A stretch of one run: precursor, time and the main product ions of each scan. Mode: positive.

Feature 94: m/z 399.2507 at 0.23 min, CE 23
strong (>30%): 202.078
medium (5-30%): 54.940 142.838

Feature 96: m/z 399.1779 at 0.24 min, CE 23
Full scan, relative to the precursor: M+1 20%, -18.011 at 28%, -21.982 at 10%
strong (>30%): 399.178
medium (5-30%): 202.078
weak (<5%): 64.902 83.894 157.091 221.116 228.969

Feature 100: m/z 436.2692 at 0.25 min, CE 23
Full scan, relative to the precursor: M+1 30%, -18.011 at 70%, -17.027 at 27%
strong (>30%): 202.078
medium (5-30%): 77.100 78.105 82.998 181.912 203.085 205.113 398.945

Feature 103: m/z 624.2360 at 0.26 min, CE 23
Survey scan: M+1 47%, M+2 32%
strong (>30%): 202.078
medium (5-30%): 461.766 483.868 494.381

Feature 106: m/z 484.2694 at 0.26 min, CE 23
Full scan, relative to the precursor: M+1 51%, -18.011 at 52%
strong (>30%): 202.078 484.274
medium (5-30%): 117.005 140.031 220.167 333.850

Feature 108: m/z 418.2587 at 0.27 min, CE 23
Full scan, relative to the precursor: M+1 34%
strong (>30%): 88.978 202.078
medium (5-30%): 64.054 70.902 75.952 83.089 122.905 153.004 190.091 218.809

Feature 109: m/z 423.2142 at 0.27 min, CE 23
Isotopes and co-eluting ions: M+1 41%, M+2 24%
strong (>30%): 202.078 423.214
medium (5-30%): 50.058 228.968 272.935 319.896
weak (<5%): 51.047 54.957 100.940

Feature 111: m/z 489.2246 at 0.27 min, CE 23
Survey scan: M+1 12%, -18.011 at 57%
strong (>30%): 489.225
medium (5-30%): 61.906 70.955 103.143 198.180 202.078 336.964 383.042
weak (<5%): 53.044 321.329

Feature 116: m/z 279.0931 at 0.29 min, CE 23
strong (>30%): 279.093
medium (5-30%): 111.955
weak (<5%): 139.007 198.989 208.769 210.195

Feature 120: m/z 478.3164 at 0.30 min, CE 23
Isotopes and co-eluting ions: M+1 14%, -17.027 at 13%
strong (>30%): 94.987 135.951 140.111 205.183 230.964 374.251 426.379

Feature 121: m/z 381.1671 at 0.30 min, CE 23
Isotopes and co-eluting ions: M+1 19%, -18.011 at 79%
strong (>30%): 381.167
medium (5-30%): 126.003
weak (<5%): 136.919 146.940

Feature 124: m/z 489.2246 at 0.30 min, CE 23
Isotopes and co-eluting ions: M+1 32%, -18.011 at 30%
strong (>30%): 65.164 66.796 71.625 86.381 88.160 103.909 142.375

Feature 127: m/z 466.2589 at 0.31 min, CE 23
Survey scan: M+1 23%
strong (>30%): 57.939 129.174 175.212 222.008 228.966 252.282 461.855

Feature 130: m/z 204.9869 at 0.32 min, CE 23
strong (>30%): 204.987
medium (5-30%): 153.141 164.129 202.089

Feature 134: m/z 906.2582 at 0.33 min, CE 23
strong (>30%): 130.954 187.990 195.123 195.791 269.242 294.971 355.069 385.225 429.088 521.134

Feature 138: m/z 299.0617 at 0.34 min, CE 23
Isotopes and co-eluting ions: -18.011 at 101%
strong (>30%): 143.072 225.127 242.984 287.058

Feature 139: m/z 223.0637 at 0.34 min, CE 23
strong (>30%): 120.999 223.064
medium (5-30%): 95.058 130.951 164.985

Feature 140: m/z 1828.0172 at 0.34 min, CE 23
strong (>30%): 161.906 187.461 202.089 405.090 753.584 972.935 1024.049 1095.791 1248.798 1691.182

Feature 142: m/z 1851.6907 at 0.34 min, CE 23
strong (>30%): 202.089 239.468 306.879 310.500 361.563 404.453 616.344 720.931 1420.244 1499.181

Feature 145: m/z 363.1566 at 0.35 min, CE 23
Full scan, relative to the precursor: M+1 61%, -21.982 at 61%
strong (>30%): 363.156
medium (5-30%): 126.016 199.071 233.055 253.953

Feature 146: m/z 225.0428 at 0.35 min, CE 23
strong (>30%): 225.043 225.196
medium (5-30%): 224.978 225.126

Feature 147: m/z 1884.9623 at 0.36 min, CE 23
strong (>30%): 164.243 177.155 339.494 349.154 415.315 438.508 443.738 453.460 790.545

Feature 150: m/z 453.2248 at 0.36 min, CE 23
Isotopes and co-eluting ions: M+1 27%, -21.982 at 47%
strong (>30%): 453.225
medium (5-30%): 64.055 197.068 211.150 256.898 444.135

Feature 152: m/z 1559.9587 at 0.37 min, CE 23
strong (>30%): 155.410 202.089 228.972 309.694 354.088 413.611 1109.107 1484.281 1518.548

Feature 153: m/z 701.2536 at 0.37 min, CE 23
strong (>30%): 228.966
medium (5-30%): 85.013 88.978 100.130 121.050 191.140 197.107 427.348 552.293 683.274

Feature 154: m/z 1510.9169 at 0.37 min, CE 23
strong (>30%): 180.950 202.089 210.230 214.534 284.898 285.460 328.442 504.954 726.263 1007.980

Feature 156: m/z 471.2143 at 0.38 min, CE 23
strong (>30%): 471.214
medium (5-30%): 63.000 161.885 202.089 380.775

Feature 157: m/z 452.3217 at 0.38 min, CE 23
strong (>30%): 61.079 69.903 97.102 119.839 188.782 206.243 220.982 318.834 321.779

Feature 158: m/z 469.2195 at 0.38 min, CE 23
strong (>30%): 228.970 469.220
medium (5-30%): 88.978 118.073 271.153 302.990

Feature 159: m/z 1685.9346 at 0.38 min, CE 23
strong (>30%): 203.086 228.966 294.200 624.338 830.959 853.096 892.458 976.394 1433.606 1677.119

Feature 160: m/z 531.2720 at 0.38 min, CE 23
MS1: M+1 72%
strong (>30%): 88.978 531.274
medium (5-30%): 83.026 166.030 172.894 230.934

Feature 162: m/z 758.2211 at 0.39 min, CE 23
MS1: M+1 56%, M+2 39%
strong (>30%): 281.050 299.062 355.069 359.028 415.037 429.088 503.107
medium (5-30%): 149.045 221.085 239.095

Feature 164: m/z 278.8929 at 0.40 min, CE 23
strong (>30%): 61.903 113.093

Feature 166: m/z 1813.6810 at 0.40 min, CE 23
strong (>30%): 196.469 196.590 326.077 341.345 420.432 593.211 637.196 745.070 986.872 1763.670

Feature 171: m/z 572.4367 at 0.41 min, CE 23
strong (>30%): 67.103 103.206 109.563 200.482 202.089 276.043 330.786

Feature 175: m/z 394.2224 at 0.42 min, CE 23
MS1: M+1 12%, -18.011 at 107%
strong (>30%): 96.120 102.119

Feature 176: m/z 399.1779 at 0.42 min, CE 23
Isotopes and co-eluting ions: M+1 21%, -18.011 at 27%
strong (>30%): 399.178
weak (<5%): 130.962 228.966 361.899 376.995

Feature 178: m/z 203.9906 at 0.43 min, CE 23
strong (>30%): 203.991
medium (5-30%): 79.054 88.978 174.830 185.048

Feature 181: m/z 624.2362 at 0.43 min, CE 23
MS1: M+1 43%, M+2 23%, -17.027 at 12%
strong (>30%): 137.893 228.970 249.127 419.886

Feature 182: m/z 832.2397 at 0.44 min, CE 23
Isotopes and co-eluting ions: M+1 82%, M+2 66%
strong (>30%): 355.070
medium (5-30%): 202.089 221.085 239.094 272.034 281.052 299.062 415.036 503.106 562.697

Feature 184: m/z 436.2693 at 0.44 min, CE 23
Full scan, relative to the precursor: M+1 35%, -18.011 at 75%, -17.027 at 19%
strong (>30%): 88.978 201.192 202.089 206.954 210.937 424.110

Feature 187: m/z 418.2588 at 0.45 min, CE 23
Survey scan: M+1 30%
strong (>30%): 66.899 85.898 88.978 110.034 139.842 215.853 228.959 228.973

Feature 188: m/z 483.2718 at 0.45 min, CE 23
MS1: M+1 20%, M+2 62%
strong (>30%): 52.105 60.169 64.380 74.311 78.374 115.972 118.740 210.293 228.969

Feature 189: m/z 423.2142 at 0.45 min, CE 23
strong (>30%): 423.214
medium (5-30%): 61.964 132.006 264.705 293.094 322.854 408.852

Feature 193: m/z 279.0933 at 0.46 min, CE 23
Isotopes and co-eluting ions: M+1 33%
strong (>30%): 279.093
medium (5-30%): 202.066 245.139
weak (<5%): 228.971

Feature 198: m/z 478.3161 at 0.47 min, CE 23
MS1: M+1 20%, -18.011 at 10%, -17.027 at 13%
strong (>30%): 62.936 109.928 137.134 202.089 373.433

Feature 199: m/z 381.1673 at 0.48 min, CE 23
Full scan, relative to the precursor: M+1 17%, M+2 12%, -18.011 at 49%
strong (>30%): 381.167
medium (5-30%): 56.695 59.724 63.524 63.694 69.640 72.246 88.978 90.420 343.629

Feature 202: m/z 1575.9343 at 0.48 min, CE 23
strong (>30%): 162.040 167.982 260.750 329.915 505.016 631.855 929.964 970.091 1026.753 1252.859

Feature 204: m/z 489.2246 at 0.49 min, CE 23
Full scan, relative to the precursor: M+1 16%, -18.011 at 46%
strong (>30%): 489.225
medium (5-30%): 216.167 228.960 316.005
weak (<5%): 73.885 348.096

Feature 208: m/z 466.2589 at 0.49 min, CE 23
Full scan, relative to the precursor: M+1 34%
strong (>30%): 202.078
medium (5-30%): 73.054 103.975 130.098 133.845 238.051 336.403 404.258

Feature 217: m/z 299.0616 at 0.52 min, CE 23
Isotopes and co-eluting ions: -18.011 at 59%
strong (>30%): 202.078
medium (5-30%): 84.042 114.879 225.127 228.961 299.063

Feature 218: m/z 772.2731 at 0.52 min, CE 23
strong (>30%): 202.078
medium (5-30%): 80.948 99.106 300.801 330.332 754.328

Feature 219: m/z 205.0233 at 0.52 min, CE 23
strong (>30%): 202.077 205.023
medium (5-30%): 88.978 149.989 191.005

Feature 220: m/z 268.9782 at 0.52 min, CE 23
strong (>30%): 202.078
medium (5-30%): 105.657 194.631 228.966 250.093

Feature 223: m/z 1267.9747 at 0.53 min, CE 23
strong (>30%): 317.765 427.047 452.715 484.008 914.798

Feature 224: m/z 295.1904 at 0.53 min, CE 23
strong (>30%): 202.078
medium (5-30%): 56.055 58.817 59.128 71.446 83.159 151.765 182.470 201.661 245.911

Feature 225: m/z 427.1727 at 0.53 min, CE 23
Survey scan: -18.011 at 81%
strong (>30%): 202.078 427.174
medium (5-30%): 125.893 228.966 291.003

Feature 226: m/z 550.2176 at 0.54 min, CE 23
strong (>30%): 202.077
medium (5-30%): 82.895 117.838 126.924 158.959 429.938 447.662 528.106

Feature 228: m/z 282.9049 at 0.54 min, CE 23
strong (>30%): 53.749 62.755 64.136 119.070 222.289

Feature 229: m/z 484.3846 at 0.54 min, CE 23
strong (>30%): 56.083 96.069 197.900 287.149

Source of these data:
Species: Homo sapiens
Acquired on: Thermo Orbitrap Exploris 240
Sample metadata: strain: HFF-hTERT fibroblasts; time: 48 hours post infection; material: cultured fibroblast cells; treatment: HCMV infection (TB40/E-GFP); chromatography: Reversed phase; Phenomenex Kinetex C18 (100 x 2.1mm,2.6um)
Dataset: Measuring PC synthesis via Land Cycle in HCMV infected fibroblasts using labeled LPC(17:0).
